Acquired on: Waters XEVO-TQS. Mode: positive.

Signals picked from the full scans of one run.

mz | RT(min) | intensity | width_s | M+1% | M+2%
240.167 | 4.90 | 1.3e8 | 176 | - | -
240.230 | 4.90 | 1.3e8 | 172 | - | -
240.293 | 4.90 | 1.3e8 | 170 | - | -
334.630 | 4.90 | 1.3e8 | 195 | 23 | -
91.175 | 4.90 | 7.6e7 | 146 | - | -
91.238 | 4.90 | 7.4e7 | 148 | - | -
90.923 | 4.90 | 6.7e7 | 150 | - | -
91.364 | 4.90 | 4.1e7 | 148 | - | -
335.387 | 4.90 | 3.3e7 | 164 | - | -
335.450 | 4.90 | 3.3e7 | 166 | - | -
335.072 | 4.90 | 3.2e7 | 168 | - | -
335.576 | 4.90 | 2.4e7 | 158 | - | -
240.482 | 4.93 | 1.3e8 | 160 | - | -
90.986 | 4.93 | 7.1e7 | 144 | - | -
91.301 | 4.93 | 6.0e7 | 150 | - | -
241.175 | 4.93 | 3.7e7 | 150 | - | -
241.301 | 4.93 | 3.6e7 | 156 | - | -
335.513 | 4.93 | 3.1e7 | 158 | - | -
241.490 | 4.93 | 3.1e7 | 150 | - | -
268.652 | 4.93 | 3.0e7 | 152 | - | -
90.545 | 4.93 | 3.0e7 | 140 | - | -
362.924 | 4.93 | 2.6e7 | 172 | - | -
239.978 | 4.96 | 1.3e8 | 162 | - | -
239.663 | 4.96 | 9.2e7 | 126 | - | -
334.756 | 4.96 | 6.8e7 | 164 | 49 | -
90.797 | 4.96 | 6.3e7 | 144 | - | -
334.819 | 4.96 | 5.2e7 | 158 | 63 | -
241.049 | 4.96 | 3.7e7 | 154 | - | -
241.364 | 4.96 | 3.7e7 | 150 | - | -
241.427 | 4.96 | 3.5e7 | 154 | - | -
334.945 | 4.96 | 3.2e7 | 166 | - | -
335.008 | 4.96 | 3.0e7 | 166 | - | -
305.580 | 5.00 | 1.3e8 | 191 | - | -
334.882 | 5.00 | 3.9e7 | 166 | - | -
335.198 | 5.00 | 3.3e7 | 164 | - | -
211.870 | 5.00 | 3.3e7 | 136 | - | -
260.774 | 5.00 | 3.0e7 | 10 | - | -
211.807 | 5.00 | 2.8e7 | 138 | - | -
212.501 | 5.00 | 2.5e7 | 134 | - | -
260.585 | 5.00 | 2.5e7 | 12 | - | -
